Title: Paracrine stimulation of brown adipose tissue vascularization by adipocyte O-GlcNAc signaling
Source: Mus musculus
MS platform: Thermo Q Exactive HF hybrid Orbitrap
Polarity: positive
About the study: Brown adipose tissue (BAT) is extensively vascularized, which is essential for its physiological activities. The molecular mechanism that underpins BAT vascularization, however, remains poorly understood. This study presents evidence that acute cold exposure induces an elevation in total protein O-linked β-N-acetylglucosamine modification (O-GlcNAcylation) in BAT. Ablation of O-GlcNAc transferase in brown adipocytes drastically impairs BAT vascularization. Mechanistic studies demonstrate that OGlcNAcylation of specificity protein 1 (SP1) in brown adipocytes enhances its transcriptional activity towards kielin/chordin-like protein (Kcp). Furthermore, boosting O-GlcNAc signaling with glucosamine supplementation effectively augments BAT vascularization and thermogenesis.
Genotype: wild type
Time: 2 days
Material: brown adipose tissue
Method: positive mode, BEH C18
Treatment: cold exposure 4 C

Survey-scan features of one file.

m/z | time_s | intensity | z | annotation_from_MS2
141.9588 | 16 | 5.5e6 | - |
172.9772 | 19 | 1.6e7 | - |
172.9772 | 25 | 1.6e7 | - |
141.9588 | 25 | 6.4e6 | - |
101.0085 | 32 | 1.0e7 | 1 |
112.0870 | 32 | 6.3e6 | 1 |
110.0088 | 32 | 6.9e7 | 1 |
128.0193 | 32 | 5.3e7 | 1 |
86.9928 | 32 | 9.8e6 | 1 |
142.0351 | 32 | 8.2e6 | 1 |
151.0354 | 32 | 7.3e6 | 1 |
129.0202 | 32 | 7.2e6 | 1 |
105.0034 | 32 | 6.2e6 | 1 |
119.0191 | 33 | 1.2e7 | 1 |
112.0870 | 33 | 8.6e6 | 1 |
130.0863 | 34 | 2.2e7 | 1 |
126.1027 | 34 | 7.1e6 | 1 | C6H12N3+
156.0769 | 34 | 1.1e7 | - |
122.9246 | 35 | 1.3e7 | - |
226.9515 | 36 | 1.3e7 | 1 |
90.9767 | 36 | 1.1e7 | 1 |
122.9246 | 36 | 4.3e7 | 1 |
258.8992 | 36 | 3.9e7 | 1 |
274.8731 | 36 | 3.4e7 | 1 |
242.9253 | 36 | 3.4e7 | 1 |
190.9121 | 36 | 1.3e7 | 1 |
410.8479 | 36 | 9.4e6 | 1 |
394.8739 | 36 | 9.3e6 | 1 |
290.8470 | 36 | 9.2e6 | - |
478.8357 | 36 | 8.6e6 | 1 |
326.8865 | 36 | 8.2e6 | 1 |
106.9506 | 36 | 6.8e6 | - |
462.8616 | 36 | 6.8e6 | 1 |
206.8860 | 36 | 6.7e6 | - |
342.8604 | 36 | 6.6e6 | 1 |
494.8097 | 36 | 6.0e6 | - |
174.9382 | 36 | 5.8e6 | - |
310.9126 | 36 | 5.3e6 | 1 |
213.0749 | 37 | 6.8e6 | - |
104.1070 | 38 | 3.5e8 | 1 | C5H14NO+
175.1191 | 38 | 7.6e7 | 1 | Arginine, C6H14N4O2 [M+H]+
203.0527 | 38 | 1.9e7 | 1 |
106.0499 | 38 | 1.6e7 | 1 | C3H7NO3 [M+H]+
169.0584 | 38 | 1.5e7 | - |
156.0769 | 38 | 1.5e7 | 1 |
185.9599 | 38 | 1.5e7 | - |
219.0266 | 38 | 1.1e7 | 1 |
169.9859 | 38 | 1.1e7 | - |
120.1020 | 38 | 9.7e6 | - |
200.0685 | 38 | 8.5e6 | - |
201.9339 | 38 | 8.5e6 | - |
184.0946 | 38 | 6.7e6 | - |
296.0657 | 38 | 6.5e6 | - |
162.1124 | 38 | 1.7e9 | 1 | C7H16NO3+
163.1157 | 38 | 1.4e8 | 1 |
90.0550 | 38 | 7.0e7 | 1 |
148.0040 | 38 | 5.6e7 | 1 |
163.9777 | 38 | 2.5e7 | - |
265.1116 | 38 | 2.1e7 | 1 |
265.2120 | 38 | 1.2e7 | - |
398.0329 | 38 | 9.4e6 | 1 |
133.0596 | 38 | 8.4e6 | 1 |
523.0483 | 38 | 6.8e6 | - |
147.0765 | 39 | 1.5e8 | 1 | Glutamine, C5H10N2O3 [M+H]+
90.0550 | 39 | 7.4e7 | 1 |
258.1099 | 39 | 6.4e7 | 1 |
184.0734 | 39 | 5.0e7 | 1 |
291.1297 | 39 | 1.7e7 | 1 | C10H19N4O6+
221.1860 | 39 | 1.6e7 | 1 |
251.0365 | 39 | 1.4e7 | 1 |
133.0608 | 39 | 1.1e7 | 1 |
215.0697 | 39 | 8.9e6 | - |
126.0220 | 39 | 7.4e7 | 1 |
279.1912 | 39 | 3.1e7 | 1 |
102.0550 | 39 | 1.2e7 | 1 |
176.1031 | 39 | 1.0e7 | - |
84.0445 | 39 | 8.3e6 | 1 |
193.1548 | 39 | 7.1e6 | - |
203.0528 | 39 | 5.8e6 | - |
114.0663 | 39 | 5.3e6 | - |
159.0766 | 39 | 5.3e6 | 1 |
118.0863 | 40 | 5.2e8 | 1 |
148.0605 | 40 | 1.2e8 | 1 | glutamic acid, C5H9NO4 [M+H]+
120.0656 | 40 | 5.2e7 | 1 |
146.1177 | 40 | 3.3e7 | 1 | C7H16NO2+
120.1019 | 40 | 1.4e7 | 1 |
235.1652 | 40 | 1.1e7 | - |
237.1808 | 40 | 1.0e7 | 1 |
133.0801 | 40 | 4.6e7 | 1 |
134.0448 | 40 | 3.7e7 | 1 | C4H7NO4 [M+H]+
116.0706 | 40 | 2.9e7 | - |
249.1556 | 40 | 2.7e7 | 1 |
133.0738 | 40 | 1.1e7 | - |
203.1504 | 40 | 9.4e6 | - |
263.1460 | 40 | 5.7e6 | - |
132.0768 | 41 | 7.0e8 | 1 |
134.1175 | 41 | 1.2e8 | 1 |
115.0367 | 41 | 2.2e7 | 1 |
251.1964 | 41 | 8.8e6 | - |
160.1333 | 41 | 2.2e8 | 1 | C8H18NO2+
204.1231 | 41 | 1.7e8 | 1 | C9H18NO4+
137.0458 | 41 | 1.4e8 | 1 |
230.0957 | 41 | 4.5e7 | 1 | Ergothioneine, C9H15N3O2S [M+H]+
244.0927 | 41 | 1.3e7 | 1 |
176.1282 | 41 | 1.3e7 | 1 |
112.0506 | 41 | 1.2e7 | - |
248.1128 | 41 | 1.1e7 | - |
262.1283 | 41 | 1.1e7 | 1 |
162.0761 | 41 | 8.2e6 | - |
277.2120 | 41 | 6.9e6 | - |
238.0134 | 41 | 5.7e6 | 1 |
214.0513 | 41 | 5.4e6 | 2 |
193.0682 | 41 | 5.3e6 | - |
229.0880 | 41 | 5.2e6 | 2 |
248.1491 | 42 | 1.7e7 | - | CAR 4:0;O, C11H21NO5 [M+H]+
113.0346 | 42 | 6.0e6 | - |
72.0808 | 42 | 3.7e7 | 1 |
269.0879 | 42 | 1.3e7 | 1 |
150.0582 | 42 | 6.5e6 | - | Methionine, C5H11NO2S [M+H]+
126.0220 | 43 | 5.5e7 | - | C2H7NO3S [M+H]+
123.0553 | 43 | 1.4e8 | - |
182.0813 | 43 | 8.0e7 | 1 | C9H12NO3+
153.0408 | 43 | 2.9e7 | 1 |
218.1387 | 43 | 2.0e7 | 1 |
165.0547 | 43 | 1.4e7 | 1 |
136.0758 | 43 | 1.1e7 | 1 | C8H10NO+
140.0683 | 44 | 8.7e6 | 1 |
156.0422 | 44 | 5.3e6 | 1 |
133.0319 | 45 | 2.0e7 | 1 | C5H9O2S+
153.0407 | 45 | 2.8e7 | 1 |
262.1647 | 45 | 6.6e6 | 1 | CAR 5:0;O, C12H23NO5 [M+H]+
123.0553 | 46 | 1.0e8 | - |
118.0863 | 47 | 6.7e7 | - |
137.0459 | 49 | 4.4e7 | - |
172.9772 | 50 | 1.2e7 | 1 |
123.0554 | 53 | 7.9e7 | - |
98.9842 | 54 | 2.7e8 | 1 |
196.9613 | 55 | 3.4e7 | 1 |
207.0055 | 55 | 8.7e6 | 1 | C6H8O6P+
225.0160 | 55 | 5.5e6 | 1 |
127.0391 | 55 | 5.4e6 | 1 |
98.9842 | 55 | 3.0e8 | 1 |
243.0265 | 55 | 1.4e7 | 1 | C6H12O8P+
261.0370 | 55 | 9.7e6 | 1 |
109.0286 | 55 | 8.4e6 | 1 | C6H5O2+
98.9842 | 56 | 2.6e8 | 1 |
98.9842 | 57 | 2.1e8 | - |
123.0553 | 58 | 2.0e8 | - |
137.0459 | 58 | 3.9e7 | 1 |
348.0702 | 58 | 1.5e7 | 1 |
204.1232 | 58 | 7.8e6 | 1 | C9H18NO4+
169.0358 | 58 | 6.4e6 | 1 | Uric acid, C5H4N4O3 [M+H]+
133.0319 | 58 | 5.5e6 | - | C5H9O2S+
98.9843 | 59 | 1.2e8 | - |
137.0459 | 59 | 6.9e7 | 1 |
150.0585 | 60 | 3.0e7 | - | Methionine, C5H11NO2S [M+H]+
124.0587 | 60 | 1.6e7 | 1 |
133.0319 | 60 | 7.3e6 | - | C5H9O2S+
123.0553 | 60 | 2.1e8 | 1 |
137.0459 | 60 | 9.7e7 | 1 |
98.9843 | 60 | 8.4e7 | - |
153.0408 | 60 | 2.3e7 | - |
308.0910 | 60 | 8.9e6 | 1 |
118.0864 | 60 | 8.1e6 | - |
138.0492 | 60 | 5.6e6 | 1 |
112.9999 | 61 | 6.6e6 | 1 |
113.0000 | 62 | 5.7e6 | 1 |
153.0408 | 65 | 2.8e7 | 1 |
98.9843 | 67 | 1.7e7 | - |
137.0460 | 70 | 6.7e6 | - |
182.0814 | 71 | 2.8e7 | 1 | C9H12NO3+
130.0501 | 71 | 1.1e7 | 1 |
132.1021 | 74 | 6.0e7 | - |
86.0966 | 74 | 1.4e7 | - | C5H12N+
613.1593 | 74 | 8.5e6 | 1 |
172.9773 | 74 | 8.3e6 | - |
307.0831 | 74 | 1.6e8 | 2 |
308.0811 | 74 | 1.2e7 | 2 |
190.0713 | 74 | 5.3e6 | 1 | N-acetyl-dl-glutamic acid, C7H11NO5 [M+H]+
132.1020 | 77 | 8.9e7 | 1 | C6H14NO2+
86.0965 | 77 | 2.0e7 | - | C5H12N+
98.9843 | 78 | 9.5e6 | - |
86.0965 | 82 | 2.0e7 | - | C5H12N+
135.1208 | 83 | 3.1e7 | 1 |
172.9772 | 83 | 6.6e6 | - |
135.1208 | 85 | 3.8e7 | 1 |
89.1154 | 85 | 5.9e6 | - |
132.1020 | 86 | 2.0e8 | 1 |
86.0965 | 86 | 3.4e7 | - | C5H12N+
137.0459 | 87 | 1.8e7 | - |
132.1020 | 88 | 2.0e8 | - |
86.0965 | 89 | 3.4e7 | 1 | C5H12N+
86.0965 | 89 | 3.5e7 | 1 | C5H12N+
133.1053 | 91 | 1.3e7 | - |
137.0459 | 93 | 3.4e7 | - |
86.0965 | 93 | 3.1e7 | 1 | C5H12N+
172.9772 | 93 | 6.5e6 | - |
133.1055 | 94 | 1.1e7 | - |
697.1015 | 94 | 5.2e6 | 1 | C20H27N8O16P2+
349.0542 | 94 | 7.2e7 | 1 |
